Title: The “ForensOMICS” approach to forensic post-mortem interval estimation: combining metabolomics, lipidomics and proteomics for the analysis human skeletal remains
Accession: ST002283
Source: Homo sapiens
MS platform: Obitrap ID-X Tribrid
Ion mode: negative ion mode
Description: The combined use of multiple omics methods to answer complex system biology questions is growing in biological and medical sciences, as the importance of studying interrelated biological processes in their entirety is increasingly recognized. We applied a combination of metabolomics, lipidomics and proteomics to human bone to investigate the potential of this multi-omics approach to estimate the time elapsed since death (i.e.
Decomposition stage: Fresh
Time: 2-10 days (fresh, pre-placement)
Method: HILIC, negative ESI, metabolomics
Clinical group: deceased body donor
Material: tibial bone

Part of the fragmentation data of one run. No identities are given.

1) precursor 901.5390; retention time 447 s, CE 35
    93.0817, 38
    102.9561, 75
    107.1210, 50
    122.0081, 49
    140.8626, 51
    257.7707, 67
    276.2856, 78
    325.3975, 68
    428.5005, 74
    470.8889, 81
    501.3004, 75
    503.7677, 78
    522.4599, 78
    715.5735, 100

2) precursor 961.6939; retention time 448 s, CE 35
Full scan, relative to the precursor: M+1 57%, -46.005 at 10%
    122.0497, 22
    253.2156, 58
    281.2472, 100
    368.9544, 32
    391.9536, 38
    395.7458, 34

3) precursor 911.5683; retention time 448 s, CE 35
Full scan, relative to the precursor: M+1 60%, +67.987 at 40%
    94.0241, 6
    107.1027, 9
    112.9848, 100
    124.0302, 9
    135.1419, 9
    180.9718, 25
    209.1324, 11
    259.2216, 10
    339.8404, 13
    430.9435, 12
    436.9480, 15
    470.1550, 13
    715.5726, 75
    866.9293, 16

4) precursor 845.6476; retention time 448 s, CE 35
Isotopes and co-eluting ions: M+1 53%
    94.0184, 11
    112.9850, 53
    139.8937, 16
    176.8431, 21
    181.1230, 29
    217.0854, 23
    221.0606, 20
    225.1111, 42
    281.2471, 100
    282.2505, 51
    283.2535, 40
    402.2433, 24
    577.9399, 23
    582.4095, 27
    583.4120, 31
    783.5748, 26

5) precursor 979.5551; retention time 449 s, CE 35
    112.9849, 100
    248.9598, 36
    310.8647, 38
    357.1087, 41
    479.6969, 35
    737.6467, 46

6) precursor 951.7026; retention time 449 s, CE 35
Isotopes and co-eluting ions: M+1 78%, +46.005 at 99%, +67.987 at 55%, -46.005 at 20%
    99.8675, 3
    107.0794, 4
    112.8882, 4
    255.2316, 9
    262.8100, 5
    297.1010, 6
    373.1878, 7
    627.2084, 8
    643.4349, 7
    763.6099, 7
    951.6932, 100

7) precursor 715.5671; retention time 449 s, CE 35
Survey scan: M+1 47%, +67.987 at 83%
    87.8991, 38
    107.0651, 56
    115.8407, 42
    125.8582, 35
    241.1753, 38
    263.0156, 40
    309.6827, 43
    500.3499, 45
    570.0302, 46
    715.5749, 100

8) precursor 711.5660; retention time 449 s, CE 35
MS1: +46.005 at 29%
    107.0505, 67
    112.1325, 60
    222.0490, 59
    314.1591, 62
    381.0829, 55
    393.7312, 62
    403.2520, 65
    406.9192, 54
    420.9930, 61
    445.1975, 54
    501.3777, 61
    711.5711, 100

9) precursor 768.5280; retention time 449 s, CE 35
    94.0907, 20
    111.0805, 31
    141.8900, 33
    148.1935, 33
    201.9053, 46
    233.7594, 36
    236.1064, 34
    255.2314, 87
    397.3350, 39
    716.5754, 65
    718.5334, 44
    722.5592, 100
    753.5220, 44

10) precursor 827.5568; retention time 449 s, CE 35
    96.9595, 9
    168.0420, 10
    205.1421, 5
    231.9412, 6
    454.8376, 6
    565.6520, 7
    762.7375, 7
    767.6042, 100
    775.6225, 7

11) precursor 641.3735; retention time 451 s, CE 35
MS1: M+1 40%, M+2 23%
    96.0338, 17
    119.9335, 19
    124.9993, 15
    125.0046, 18
    213.8214, 18
    253.8217, 18
    253.9593, 17
    350.3238, 18
    363.1505, 18
    464.2714, 26
    465.2701, 74
    505.3189, 23
    507.3191, 73
    597.3696, 100
    607.7314, 19

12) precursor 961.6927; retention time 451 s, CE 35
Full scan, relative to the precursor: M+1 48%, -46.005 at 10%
    99.9880, 22
    127.0763, 30
    177.0571, 38
    186.7724, 33
    199.9474, 39
    231.9028, 43
    242.7696, 36
    253.2157, 53
    255.2313, 100
    281.2473, 94
    282.2494, 43
    383.8856, 48
    401.7607, 44
    429.7447, 44
    481.5742, 47
    574.8173, 47
    836.6993, 53

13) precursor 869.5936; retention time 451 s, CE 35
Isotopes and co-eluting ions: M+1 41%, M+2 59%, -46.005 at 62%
    103.9325, 31
    112.9849, 100
    116.9648, 34
    175.8068, 42
    281.2469, 62
    289.3014, 47
    334.1263, 50

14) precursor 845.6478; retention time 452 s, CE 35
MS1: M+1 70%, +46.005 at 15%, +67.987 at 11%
    91.0369, 18
    95.0675, 18
    99.0084, 26
    121.0644, 23
    190.8900, 33
    216.1708, 32
    229.9909, 32
    281.2468, 100
    360.1609, 35
    377.0313, 41
    406.4088, 34
    474.9373, 39
    707.6075, 52
    707.7063, 35
    783.5839, 45

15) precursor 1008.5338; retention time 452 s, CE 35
    100.8951, 46
    112.9849, 100
    119.9213, 44
    145.9466, 51
    191.1967, 67
    204.0156, 65
    255.7849, 59
    291.9959, 65
    343.2761, 75
    444.1494, 67
    456.3935, 67
    468.1393, 72
    837.5072, 83
    969.5542, 79

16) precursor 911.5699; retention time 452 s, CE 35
    112.9849, 100
    123.8389, 47
    192.8237, 58
    275.2163, 63
    284.2000, 55
    556.0028, 58
    562.4296, 69
    775.5317, 92
    847.6809, 68

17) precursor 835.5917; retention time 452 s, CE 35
    122.1264, 6
    181.2090, 10
    191.1977, 9
    265.7912, 9
    280.0074, 9
    281.2473, 10
    283.2627, 10
    316.2838, 9
    699.5578, 100
    789.6085, 56

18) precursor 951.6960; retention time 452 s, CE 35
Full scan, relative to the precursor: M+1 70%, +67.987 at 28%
    124.8500, 5
    149.0549, 4
    264.1346, 6
    281.2465, 6
    327.9107, 6
    696.6144, 7
    697.2927, 6
    721.4403, 6
    733.2891, 6
    852.0352, 7
    865.4195, 5
    951.6931, 100

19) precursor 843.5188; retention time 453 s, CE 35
    98.1313, 8
    107.1305, 12
    112.9849, 55
    113.0237, 13
    114.9673, 11
    133.1435, 12
    173.9919, 15
    213.1481, 16
    222.8837, 17
    281.2472, 30
    357.4080, 17
    474.5336, 19
    484.3654, 21
    509.7642, 17
    559.5748, 19
    775.5309, 100

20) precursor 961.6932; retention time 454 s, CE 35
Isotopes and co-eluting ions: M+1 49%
    98.8895, 27
    98.9665, 27
    98.9745, 22
    104.1277, 28
    107.0957, 29
    173.0633, 37
    174.9552, 44
    255.2310, 96
    281.2466, 100
    293.2106, 56
    333.1935, 45

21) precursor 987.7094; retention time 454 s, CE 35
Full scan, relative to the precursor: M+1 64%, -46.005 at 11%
    224.1658, 26
    231.9473, 32
    279.2315, 50
    281.2472, 100
    293.2104, 57
    331.8266, 31
    941.7777, 69
    969.0512, 29

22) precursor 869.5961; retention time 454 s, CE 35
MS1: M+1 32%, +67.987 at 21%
    91.9713, 16
    94.0473, 15
    96.8997, 20
    107.8858, 20
    112.9851, 69
    125.0086, 28
    126.0677, 25
    130.0569, 24
    135.1268, 23
    178.0244, 32
    181.8404, 30
    280.6935, 33
    437.9208, 33
    479.6753, 34
    517.7159, 34
    801.5465, 100

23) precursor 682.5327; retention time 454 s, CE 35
    86.9727, 99
    107.1076, 100
    275.9466, 86
    433.1994, 99

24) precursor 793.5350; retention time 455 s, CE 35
    111.0808, 40
    173.0810, 19
    196.0334, 8
    196.9673, 9
    229.1068, 17
    231.9316, 9
    247.1164, 8
    253.2152, 14
    255.2312, 40
    279.2314, 19
    281.2472, 17
    290.2561, 11
    293.2235, 10
    316.8217, 9
    320.0677, 9
    369.2030, 9
    414.6673, 10
    484.9810, 9
    485.3453, 28
    511.3620, 10
    742.6688, 12
    747.5754, 100
    793.5305, 68

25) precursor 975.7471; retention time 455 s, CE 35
    153.0062, 30
    165.8180, 29
    281.2472, 100
    383.9228, 35
    667.6047, 47

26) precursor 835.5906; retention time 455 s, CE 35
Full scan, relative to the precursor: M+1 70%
    107.0659, 5
    130.0779, 4
    150.9668, 6
    218.0709, 7
    255.2316, 10
    287.1204, 6
    397.2667, 6
    559.0134, 7
    570.5593, 8
    699.5578, 100
    738.7678, 7
    789.4442, 8
    789.6088, 39

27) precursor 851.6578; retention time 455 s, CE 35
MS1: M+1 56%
    168.0421, 17
    462.0149, 4
    793.6198, 100

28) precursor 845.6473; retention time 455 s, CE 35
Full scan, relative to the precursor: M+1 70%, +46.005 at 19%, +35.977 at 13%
    102.9392, 48
    123.9921, 50
    133.0349, 50
    153.1832, 54
    183.8271, 55
    281.2474, 100
    297.2387, 82
    380.2526, 76
    441.7827, 62
    514.0501, 64
    560.0220, 60
    717.6476, 78
    811.5427, 95

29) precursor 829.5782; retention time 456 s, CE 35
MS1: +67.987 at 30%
    88.0117, 1
    97.0653, 2
    107.1025, 2
    125.0963, 34
    187.0961, 9
    209.0783, 3
    228.2331, 3
    253.2155, 11
    253.8873, 3
    255.2313, 10
    261.1319, 5
    279.2314, 6
    281.2467, 14
    310.3470, 3
    313.7987, 3
    318.2202, 3
    470.6779, 3
    507.1804, 3
    525.3769, 8
    616.7446, 3
    761.5898, 26
    769.6082, 13
    829.5775, 100

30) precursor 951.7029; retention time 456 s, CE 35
    96.0900, 8
    103.0629, 6
    104.9351, 7
    106.9212, 8
    164.0553, 10
    217.7991, 11
    249.9072, 12
    282.7032, 12
    297.1341, 12
    322.3254, 13
    357.1255, 15
    714.6444, 16
    789.1719, 13
    919.3799, 13
    951.6951, 100

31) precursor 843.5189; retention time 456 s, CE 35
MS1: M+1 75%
    239.8055, 63
    281.2464, 73
    286.9403, 64
    330.8072, 64
    424.4795, 74
    561.8492, 63
    622.9225, 73
    626.3339, 69
    716.7305, 67
    775.5301, 100

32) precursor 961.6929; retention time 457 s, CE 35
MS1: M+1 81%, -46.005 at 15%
    104.8677, 21
    105.9314, 25
    115.1324, 26
    121.9845, 25
    152.0382, 33
    165.8307, 37
    174.9549, 38
    210.0498, 37
    210.0609, 35
    249.7552, 37
    253.2474, 36
    255.2310, 66
    281.2469, 100
    337.1238, 36
    341.9267, 38
    381.1272, 39
    447.8305, 38
    515.3941, 53
    733.5468, 46
    871.5084, 48
    938.2990, 44

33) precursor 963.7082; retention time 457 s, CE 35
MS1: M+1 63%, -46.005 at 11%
    102.8970, 24
    107.1120, 25
    108.0225, 27
    241.2275, 37
    253.2161, 100
    277.3126, 38
    281.2475, 82
    626.8849, 42
    713.9984, 48

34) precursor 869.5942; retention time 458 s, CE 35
    107.1071, 12
    112.9679, 11
    112.9849, 23
    127.9093, 15
    141.1632, 15
    155.0614, 16
    330.7160, 19
    456.3320, 20
    801.5458, 100
    857.5332, 22

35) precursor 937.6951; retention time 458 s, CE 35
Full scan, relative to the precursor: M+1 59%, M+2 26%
    112.9850, 58
    227.2010, 69
    229.9975, 51
    244.9675, 45
    255.2319, 60
    267.1944, 49
    281.2465, 70
    312.3125, 59
    320.8116, 55
    326.1395, 53
    405.3259, 59
    417.6545, 62
    457.8445, 66
    680.2083, 53
    697.3389, 50
    801.5465, 97
    891.6201, 100

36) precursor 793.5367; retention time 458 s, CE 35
    96.9378, 10
    99.0464, 9
    101.9583, 12
    109.0657, 16
    111.0810, 23
    127.9645, 13
    169.0128, 17
    204.1162, 15
    225.1114, 32
    242.9184, 17
    243.1231, 22
    255.2310, 59
    257.0700, 17
    281.2472, 38
    534.6687, 24
    555.3870, 38
    733.5570, 50
    747.5757, 82
    793.5325, 100

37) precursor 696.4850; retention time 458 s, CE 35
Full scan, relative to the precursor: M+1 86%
    100.9329, 68
    115.9198, 49
    124.9352, 32
    158.9745, 100
    175.8673, 39
    219.1273, 30
    231.9699, 33
    271.8102, 34
    315.0315, 32
    364.1327, 34
    401.3402, 37
    453.6974, 40
    520.5551, 32
    580.9010, 34
    663.2170, 38

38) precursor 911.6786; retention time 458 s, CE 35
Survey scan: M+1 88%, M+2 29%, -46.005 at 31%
    97.9128, 36
    153.9259, 68
    186.0465, 57
    223.0017, 85
    255.2327, 100
    267.2581, 62
    281.2467, 64
    338.7173, 63
    429.0714, 74
    571.3033, 76
    729.9745, 81

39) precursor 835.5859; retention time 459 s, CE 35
    100.0010, 5
    125.0963, 20
    132.1555, 6
    142.0836, 7
    142.0905, 5
    143.1593, 6
    152.1127, 6
    164.8127, 6
    181.9872, 7
    195.2354, 7
    221.1507, 7
    244.2455, 9
    255.2327, 9
    279.2325, 9
    281.2470, 18
    316.1121, 7
    351.8640, 8
    369.8194, 8
    377.2036, 8
    609.5089, 9
    699.5578, 100
    767.5415, 10
    789.6106, 79

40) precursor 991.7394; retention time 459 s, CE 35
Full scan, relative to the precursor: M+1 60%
    107.1239, 42
    136.1452, 48
    234.2876, 68
    256.0685, 61
    281.2485, 65
    285.3537, 64
    362.7873, 87
    365.4486, 70
    406.9935, 71
    555.3458, 78
    855.5033, 100
    855.5908, 87
